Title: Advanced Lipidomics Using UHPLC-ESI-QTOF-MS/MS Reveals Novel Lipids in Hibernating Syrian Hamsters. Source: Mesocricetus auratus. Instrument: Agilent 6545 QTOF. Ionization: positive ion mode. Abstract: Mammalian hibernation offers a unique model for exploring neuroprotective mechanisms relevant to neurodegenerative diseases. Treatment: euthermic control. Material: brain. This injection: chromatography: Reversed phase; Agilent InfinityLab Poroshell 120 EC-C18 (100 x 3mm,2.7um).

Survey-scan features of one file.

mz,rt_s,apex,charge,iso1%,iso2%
757.650,757,3.0e5,1,44,11
699.595,757,3.4e4,1,46,14
721.577,757,1.0e4,1,48,-
1317.379,763,3.4e4,1,130,-
1276.352,763,9.4e3,1,111,-
934.879,763,6.9e3,1,67,24
853.682,767,8.0e4,1,59,17
812.655,767,1.1e4,1,59,25
795.628,767,6.6e3,1,53,-
950.771,770,5.7e3,-,-,-
1392.399,772,3.4e4,1,115,83
1391.397,772,2.4e4,-,-,-
304.300,772,1.2e4,-,-,-
1350.370,772,6.9e3,1,123,-
951.761,773,7.1e3,1,69,24
987.796,775,1.1e4,1,60,20
883.735,775,6.1e3,1,71,26
1466.417,780,2.7e4,1,117,93
1465.416,780,1.7e4,-,-,-
665.655,780,6.3e3,1,47,20
935.781,784,1.5e4,1,63,23
897.750,784,5.7e3,1,58,23
989.812,789,1.4e4,1,63,21
1539.434,790,1.1e4,1,144,-
781.703,791,6.2e3,1,61,17
911.769,795,1.0e4,1,57,18
833.733,796,6.6e3,1,54,-
921.746,798,4.8e5,1,65,18
880.718,798,5.5e4,1,61,18
863.691,798,2.0e4,1,59,22
885.673,798,1.9e4,1,62,22
901.646,798,8.0e3,1,65,28
1613.451,800,6.3e3,1,154,-
937.797,801,6.1e4,1,57,-
896.770,801,1.4e4,1,68,-
901.725,801,7.2e3,1,63,-
917.699,801,5.9e3,1,63,27
991.828,807,1.6e4,1,70,21
847.750,808,6.1e3,1,60,-
1688.472,811,6.0e3,1,130,-
809.734,815,1.6e4,1,53,15
768.707,815,6.5e3,1,54,17
1015.864,816,6.4e3,1,66,28
835.749,818,1.1e4,1,58,-
861.765,820,1.1e4,1,64,-
939.813,821,1.8e5,1,61,17
898.786,821,3.8e4,1,56,19
913.797,821,2.4e4,1,61,18
903.741,821,2.0e4,1,56,20
919.715,821,1.6e4,1,56,24
872.769,821,6.9e3,1,66,-
887.781,822,6.1e3,1,67,-
823.750,828,1.5e4,1,54,14
782.723,828,6.4e3,1,55,14
153.139,828,5.6e3,-,-,-
767.724,830,5.7e3,1,57,18
849.765,831,8.9e3,1,55,-
989.806,834,8.1e3,1,68,29
837.766,842,3.0e4,1,50,14
796.738,843,1.2e4,1,53,15
941.830,844,3.3e5,1,61,17
900.802,844,7.6e4,1,62,18
915.813,844,5.8e4,1,61,18
905.757,844,3.4e4,1,59,20
921.731,844,2.7e4,1,60,22
874.786,844,1.6e4,1,59,-
879.741,844,7.5e3,1,60,21
895.715,844,5.9e3,1,55,27
889.796,846,1.3e4,1,65,22
863.781,846,1.2e4,1,57,-
967.842,848,5.9e3,1,67,28
130.159,854,9.8e3,-,-,-
851.781,858,2.4e4,1,53,16
810.754,858,7.6e3,1,57,20
877.796,858,7.0e3,1,63,-
983.875,868,7.5e3,1,71,31
943.846,873,5.1e5,1,62,17
902.818,873,1.2e5,1,61,16
907.773,873,4.3e4,1,63,19
923.747,873,3.4e4,1,63,24
876.801,873,2.2e4,1,61,18
881.757,873,9.2e3,1,56,20
917.829,874,8.4e4,1,57,16
891.812,874,1.4e4,1,58,22
897.731,874,7.3e3,1,52,23
969.859,875,1.0e4,1,70,25
865.797,876,4.0e4,1,51,16
824.770,876,1.3e4,1,64,18
402.358,881,7.8e3,-,-,-
879.812,894,9.6e3,1,60,18
985.890,901,1.5e4,1,69,24
971.875,909,1.5e4,1,71,23
945.859,911,2.7e4,1,60,21
904.832,911,7.5e3,1,51,20
919.844,913,7.0e3,1,65,25
893.828,915,1.9e4,1,56,18
852.801,915,6.4e3,1,59,19
156.138,924,8.1e3,-,-,-
111.092,927,2.3e4,-,-,-
973.890,957,6.2e3,1,71,28
